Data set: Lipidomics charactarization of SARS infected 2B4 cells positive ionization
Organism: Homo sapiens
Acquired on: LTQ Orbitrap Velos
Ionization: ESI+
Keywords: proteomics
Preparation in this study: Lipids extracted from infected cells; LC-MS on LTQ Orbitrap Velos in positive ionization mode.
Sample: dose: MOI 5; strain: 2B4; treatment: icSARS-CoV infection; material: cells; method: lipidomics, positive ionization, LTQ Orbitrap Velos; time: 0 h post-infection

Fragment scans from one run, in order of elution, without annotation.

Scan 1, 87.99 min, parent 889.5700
peak 283.019 / 18, peak 284.090 / 20, peak 315.257 / 9, peak 505.251 / 32, peak 589.767 / 11
peak 591.995 / 9, peak 592.646 / 10, peak 603.740 / 12, peak 606.803 / 11, peak 628.578 / 17
peak 629.571 / 100, peak 715.644 / 9, peak 758.553 / 42, peak 774.451 / 10, peak 804.641 / 23
peak 846.643 / 11, peak 855.034 / 8, peak 871.603 / 40

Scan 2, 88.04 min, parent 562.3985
peak 201.076 / 12, peak 227.920 / 18, peak 240.043 / 22, peak 254.124 / 22, peak 258.169 / 19
peak 264.113 / 14, peak 273.324 / 12, peak 307.268 / 16, peak 331.142 / 14, peak 341.969 / 14
peak 369.016 / 13, peak 380.329 / 20, peak 435.418 / 14, peak 475.405 / 27, peak 503.229 / 31
peak 542.347 / 12, peak 544.411 / 69, peak 545.395 / 100

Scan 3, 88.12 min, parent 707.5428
peak 184.088 / 100, peak 185.042 / 30, peak 221.125 / 8, peak 267.919 / 6, peak 269.175 / 6
peak 451.369 / 7, peak 469.367 / 6, peak 561.441 / 8, peak 571.882 / 6, peak 580.455 / 8
peak 581.528 / 18, peak 583.567 / 8, peak 592.491 / 19, peak 606.538 / 10, peak 647.663 / 12
peak 667.493 / 8, peak 689.512 / 24, peak 690.553 / 7

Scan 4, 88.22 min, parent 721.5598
peak 184.004 / 40, peak 185.099 / 14, peak 309.202 / 5, peak 470.320 / 4, peak 483.266 / 5
peak 536.362 / 9, peak 579.771 / 6, peak 580.580 / 7, peak 592.485 / 17, peak 595.369 / 100
peak 596.634 / 8, peak 597.526 / 10, peak 606.486 / 72, peak 634.501 / 7, peak 661.530 / 29
peak 686.291 / 11, peak 703.582 / 13, peak 704.555 / 14

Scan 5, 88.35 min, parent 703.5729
peak 184.022 / 100, peak 364.219 / 11, peak 365.286 / 6, peak 605.591 / 6, peak 685.604 / 23
peak 686.542 / 6, peak 695.401 / 3, peak 703.579 / 7

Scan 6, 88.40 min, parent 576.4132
peak 149.107 / 16, peak 203.148 / 14, peak 237.235 / 32, peak 248.071 / 13, peak 257.254 / 14
peak 265.195 / 100, peak 266.273 / 13, peak 293.274 / 13, peak 313.139 / 28, peak 339.356 / 32
peak 374.189 / 26, peak 388.254 / 14, peak 502.470 / 29, peak 519.454 / 20, peak 520.495 / 17
peak 541.394 / 19, peak 558.563 / 49, peak 559.556 / 41

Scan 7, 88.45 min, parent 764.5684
peak 184.047 / 17, peak 378.256 / 11, peak 493.468 / 12, peak 507.512 / 10, peak 521.395 / 14
peak 565.889 / 12, peak 579.577 / 29, peak 607.346 / 10, peak 623.485 / 100, peak 662.353 / 15
peak 663.457 / 10, peak 677.792 / 21, peak 702.810 / 10, peak 705.580 / 21, peak 721.429 / 12
peak 734.651 / 9, peak 746.754 / 34, peak 747.506 / 35

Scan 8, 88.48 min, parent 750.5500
peak 266.299 / 5, peak 359.235 / 6, peak 361.260 / 15, peak 364.266 / 100, peak 365.337 / 7
peak 366.446 / 5, peak 386.263 / 4, peak 387.372 / 34, peak 390.226 / 56, peak 392.350 / 14
peak 507.490 / 4, peak 609.617 / 13, peak 615.123 / 4, peak 626.662 / 12, peak 639.557 / 4
peak 689.953 / 3, peak 707.676 / 4, peak 732.653 / 33

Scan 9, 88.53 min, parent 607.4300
peak 149.985 / 3, peak 247.286 / 4, peak 265.226 / 14, peak 266.251 / 26, peak 267.182 / 13
peak 268.243 / 8, peak 269.258 / 3, peak 321.313 / 6, peak 325.347 / 3, peak 342.306 / 2
peak 495.342 / 10, peak 532.655 / 4, peak 533.522 / 4, peak 551.337 / 100, peak 572.628 / 3
peak 589.028 / 3, peak 589.636 / 7, peak 598.685 / 4

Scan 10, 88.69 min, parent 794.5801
peak 184.082 / 55, peak 199.081 / 6, peak 437.207 / 6, peak 459.327 / 11, peak 463.339 / 8
peak 495.532 / 17, peak 507.578 / 9, peak 521.552 / 42, peak 523.491 / 100, peak 535.480 / 16
peak 537.657 / 10, peak 549.525 / 35, peak 551.596 / 9, peak 653.640 / 78, peak 735.656 / 34
peak 736.713 / 13, peak 777.407 / 35, peak 794.576 / 49

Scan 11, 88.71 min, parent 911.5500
peak 282.943 / 32, peak 284.114 / 2, peak 284.951 / 2, peak 627.525 / 3, peak 629.601 / 17
peak 649.521 / 5, peak 650.534 / 13, peak 651.542 / 100, peak 669.613 / 2

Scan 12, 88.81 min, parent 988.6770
peak 406.278 / 7, peak 464.350 / 6, peak 577.498 / 9, peak 583.657 / 6, peak 603.764 / 9
peak 629.771 / 13, peak 662.610 / 8, peak 689.625 / 40, peak 715.731 / 7, peak 717.877 / 10
peak 807.837 / 6, peak 857.943 / 18, peak 887.896 / 16, peak 903.626 / 100, peak 904.504 / 14
peak 970.875 / 6, peak 971.490 / 6, peak 972.178 / 8

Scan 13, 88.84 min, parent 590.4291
peak 163.092 / 2, peak 255.297 / 3, peak 308.244 / 3, peak 514.038 / 3, peak 517.514 / 3
peak 529.739 / 4, peak 530.469 / 4, peak 571.852 / 3, peak 572.620 / 10, peak 573.424 / 100
peak 574.256 / 2, peak 581.562 / 7

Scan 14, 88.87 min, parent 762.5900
peak 184.018 / 100, peak 185.014 / 27, peak 186.120 / 10, peak 378.409 / 8, peak 475.317 / 3
peak 476.498 / 4, peak 577.501 / 29, peak 621.988 / 7, peak 631.275 / 4, peak 643.348 / 2
peak 702.448 / 3, peak 717.499 / 2, peak 719.608 / 8, peak 720.559 / 2, peak 726.283 / 2
peak 744.337 / 3, peak 745.302 / 4, peak 745.905 / 3

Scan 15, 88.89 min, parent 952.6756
peak 315.161 / 17, peak 409.064 / 19, peak 576.744 / 16, peak 595.404 / 16, peak 603.587 / 10
peak 605.645 / 18, peak 665.661 / 17, peak 674.850 / 9, peak 679.788 / 10, peak 692.660 / 17
peak 729.908 / 9, peak 816.707 / 11, peak 829.590 / 21, peak 831.762 / 17, peak 835.761 / 13
peak 867.652 / 36, peak 934.639 / 25, peak 935.760 / 100

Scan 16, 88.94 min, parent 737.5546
peak 244.136 / 13, peak 263.317 / 100, peak 323.384 / 14, peak 475.221 / 35, peak 476.112 / 12
peak 591.835 / 38, peak 601.438 / 14, peak 602.677 / 12, peak 612.497 / 13, peak 613.501 / 23
peak 637.168 / 22, peak 639.650 / 22, peak 663.632 / 29, peak 664.633 / 14, peak 677.784 / 13
peak 695.297 / 18, peak 718.731 / 18, peak 719.684 / 63

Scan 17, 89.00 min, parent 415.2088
peak 91.093 / 3, peak 119.046 / 100, peak 127.036 / 7, peak 247.129 / 2, peak 277.107 / 10
peak 279.073 / 5, peak 295.121 / 26, peak 397.354 / 12

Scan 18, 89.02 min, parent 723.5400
peak 186.078 / 3, peak 219.227 / 5, peak 333.065 / 4, peak 364.368 / 10, peak 365.375 / 6
peak 405.425 / 3, peak 519.293 / 4, peak 577.762 / 3, peak 582.540 / 4, peak 597.554 / 4
peak 599.662 / 100, peak 600.394 / 6, peak 625.613 / 13, peak 663.480 / 4, peak 664.535 / 15
peak 665.502 / 3, peak 705.846 / 12, peak 706.610 / 11

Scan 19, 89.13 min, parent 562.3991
peak 231.256 / 15, peak 266.720 / 20, peak 279.299 / 25, peak 292.241 / 28, peak 319.201 / 13
peak 338.302 / 13, peak 341.394 / 13, peak 351.251 / 23, peak 353.134 / 13, peak 398.150 / 13
peak 414.103 / 16, peak 426.308 / 16, peak 485.419 / 13, peak 506.314 / 13, peak 527.247 / 17
peak 529.357 / 12, peak 544.608 / 100, peak 545.506 / 66

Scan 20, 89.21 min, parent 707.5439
peak 166.107 / 6, peak 184.103 / 100, peak 185.046 / 20, peak 185.978 / 6, peak 241.119 / 5
peak 455.324 / 6, peak 465.507 / 7, peak 566.699 / 5, peak 570.926 / 5, peak 581.416 / 5
peak 583.563 / 11, peak 588.531 / 8, peak 592.404 / 5, peak 601.628 / 9, peak 606.453 / 9
peak 607.777 / 15, peak 690.385 / 5, peak 691.452 / 5

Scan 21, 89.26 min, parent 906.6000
peak 287.018 / 14, peak 577.663 / 30, peak 578.773 / 29, peak 590.983 / 12, peak 603.730 / 12
peak 604.496 / 15, peak 605.588 / 90, peak 606.652 / 11, peak 607.625 / 68, peak 624.506 / 27
peak 646.650 / 58, peak 661.613 / 12, peak 664.686 / 15, peak 747.620 / 22, peak 789.941 / 11
peak 821.570 / 100, peak 888.560 / 17, peak 889.542 / 19

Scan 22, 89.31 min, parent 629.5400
peak 147.038 / 4, peak 163.026 / 3, peak 173.175 / 3, peak 175.141 / 4, peak 189.183 / 3
peak 203.171 / 3, peak 267.332 / 5, peak 271.296 / 8, peak 289.306 / 5, peak 327.357 / 5
peak 339.300 / 3, peak 341.315 / 100, peak 342.293 / 39, peak 343.284 / 26, peak 345.287 / 24
peak 555.699 / 4, peak 573.583 / 3, peak 612.573 / 6

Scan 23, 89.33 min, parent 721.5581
peak 183.979 / 48, peak 184.996 / 6, peak 342.362 / 3, peak 401.049 / 4, peak 469.201 / 3
peak 483.467 / 3, peak 580.583 / 3, peak 592.587 / 6, peak 595.324 / 100, peak 596.264 / 6
peak 597.524 / 15, peak 598.592 / 3, peak 606.428 / 82, peak 623.587 / 11, peak 661.477 / 31
peak 703.754 / 11, peak 704.471 / 16, peak 712.558 / 3

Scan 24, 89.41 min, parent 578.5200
peak 123.101 / 3, peak 124.099 / 2, peak 165.168 / 3, peak 239.220 / 13, peak 265.275 / 18
peak 266.284 / 16, peak 313.272 / 2, peak 314.298 / 3, peak 321.296 / 4, peak 322.312 / 11
peak 405.338 / 2, peak 466.517 / 2, peak 504.502 / 6, peak 533.565 / 4, peak 560.349 / 3
peak 561.421 / 10, peak 569.842 / 5, peak 578.529 / 100

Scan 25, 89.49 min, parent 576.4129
peak 220.191 / 15, peak 265.244 / 47, peak 266.298 / 20, peak 267.243 / 18, peak 293.278 / 24
peak 322.359 / 34, peak 323.154 / 16, peak 340.367 / 28, peak 414.026 / 17, peak 435.506 / 19
peak 436.469 / 17, peak 475.394 / 18, peak 489.341 / 18, peak 502.503 / 29, peak 503.991 / 39
peak 541.459 / 25, peak 558.767 / 100, peak 559.526 / 22

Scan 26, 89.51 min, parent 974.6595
peak 359.299 / 10, peak 365.270 / 7, peak 367.106 / 10, peak 527.365 / 9, peak 591.714 / 9
peak 601.656 / 8, peak 627.771 / 16, peak 636.373 / 10, peak 653.589 / 14, peak 654.670 / 18
peak 655.613 / 48, peak 715.842 / 10, peak 780.690 / 9, peak 838.661 / 26, peak 843.716 / 100
peak 918.359 / 9, peak 939.751 / 14, peak 956.997 / 15

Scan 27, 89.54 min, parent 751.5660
peak 173.081 / 17, peak 277.272 / 41, peak 361.380 / 35, peak 362.184 / 18, peak 364.367 / 100
peak 365.312 / 69, peak 387.431 / 30, peak 388.400 / 96, peak 390.429 / 64, peak 391.366 / 68
peak 392.214 / 27, peak 610.616 / 35, peak 653.472 / 15, peak 666.927 / 14, peak 708.783 / 23
peak 710.021 / 19, peak 733.620 / 94, peak 734.753 / 40

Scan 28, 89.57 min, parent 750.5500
peak 359.328 / 7, peak 361.332 / 15, peak 364.261 / 100, peak 365.172 / 5, peak 366.332 / 3
peak 386.347 / 3, peak 387.262 / 51, peak 390.286 / 63, peak 392.376 / 25, peak 469.302 / 3
peak 609.630 / 20, peak 626.557 / 6, peak 707.759 / 6, peak 714.167 / 2, peak 715.674 / 5
peak 732.591 / 49, peak 733.550 / 5, peak 742.816 / 2

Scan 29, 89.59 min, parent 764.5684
peak 184.038 / 19, peak 378.308 / 16, peak 380.345 / 12, peak 404.261 / 14, peak 467.408 / 9
peak 493.465 / 41, peak 519.365 / 19, peak 521.476 / 15, peak 525.505 / 8, peak 540.425 / 8
peak 575.670 / 11, peak 579.563 / 16, peak 610.854 / 9, peak 623.592 / 100, peak 671.520 / 11
peak 679.476 / 11, peak 705.389 / 16, peak 747.700 / 13

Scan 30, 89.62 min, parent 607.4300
peak 175.126 / 4, peak 250.199 / 4, peak 265.170 / 13, peak 266.279 / 22, peak 267.256 / 14
peak 268.267 / 11, peak 321.284 / 3, peak 322.335 / 3, peak 325.366 / 3, peak 472.320 / 4
peak 491.873 / 4, peak 495.359 / 6, peak 532.639 / 7, peak 551.313 / 100, peak 560.230 / 3
peak 589.742 / 7, peak 590.482 / 5, peak 598.587 / 8

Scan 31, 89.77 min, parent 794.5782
peak 184.059 / 63, peak 198.930 / 15, peak 439.314 / 10, peak 457.203 / 23, peak 459.325 / 17
peak 481.308 / 8, peak 495.469 / 23, peak 521.553 / 46, peak 523.492 / 96, peak 535.589 / 41
peak 537.520 / 24, peak 549.543 / 34, peak 551.603 / 17, peak 623.572 / 7, peak 653.611 / 100
peak 735.611 / 46, peak 776.721 / 11, peak 777.802 / 23

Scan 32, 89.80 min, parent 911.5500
peak 265.099 / 2, peak 282.935 / 47, peak 283.942 / 3, peak 443.262 / 3, peak 629.666 / 21
peak 649.548 / 10, peak 650.621 / 8, peak 651.528 / 100, peak 669.759 / 5, peak 893.603 / 3

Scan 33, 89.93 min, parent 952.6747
peak 236.226 / 22, peak 355.097 / 20, peak 605.721 / 86, peak 633.580 / 21, peak 639.628 / 51
peak 653.849 / 30, peak 668.232 / 23, peak 770.576 / 33, peak 793.427 / 36, peak 826.857 / 39
peak 867.694 / 100, peak 868.770 / 51, peak 879.254 / 21, peak 892.996 / 80, peak 894.581 / 34
peak 934.753 / 40, peak 936.014 / 74, peak 941.336 / 38

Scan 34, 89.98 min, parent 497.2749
peak 417.364 / 2, peak 441.214 / 100, peak 442.197 / 15, peak 480.454 / 8

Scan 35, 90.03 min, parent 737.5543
peak 177.096 / 6, peak 184.016 / 7, peak 189.195 / 7, peak 222.129 / 11, peak 263.234 / 100
peak 331.406 / 10, peak 445.312 / 10, peak 583.535 / 8, peak 584.804 / 10, peak 607.462 / 7
peak 611.387 / 6, peak 663.581 / 46, peak 664.495 / 23, peak 678.661 / 14, peak 679.482 / 12
peak 691.250 / 9, peak 719.624 / 71, peak 720.520 / 18

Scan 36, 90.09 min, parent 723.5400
peak 298.747 / 5, peak 327.336 / 5, peak 364.198 / 12, peak 365.293 / 20, peak 577.683 / 6
peak 578.306 / 5, peak 594.721 / 6, peak 599.555 / 100, peak 608.376 / 10, peak 625.583 / 18
peak 638.687 / 8, peak 663.735 / 13, peak 664.485 / 28, peak 677.195 / 7, peak 680.548 / 7
peak 705.545 / 37, peak 706.635 / 42, peak 714.746 / 11

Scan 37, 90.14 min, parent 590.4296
peak 218.163 / 3, peak 265.261 / 2, peak 327.355 / 3, peak 344.963 / 3, peak 348.365 / 4
peak 372.887 / 3, peak 381.160 / 2, peak 407.395 / 4, peak 476.277 / 2, peak 477.346 / 2
peak 489.755 / 2, peak 503.538 / 2, peak 572.520 / 12, peak 573.415 / 100, peak 574.342 / 3

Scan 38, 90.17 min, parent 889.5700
peak 283.057 / 40, peak 284.042 / 21, peak 287.008 / 12, peak 505.302 / 22, peak 590.545 / 27
peak 603.586 / 12, peak 605.536 / 13, peak 607.608 / 18, peak 627.457 / 19, peak 628.714 / 28
peak 629.660 / 69, peak 758.679 / 100, peak 759.599 / 12, peak 788.629 / 11, peak 804.727 / 12
peak 862.993 / 13, peak 871.512 / 21, peak 872.436 / 15
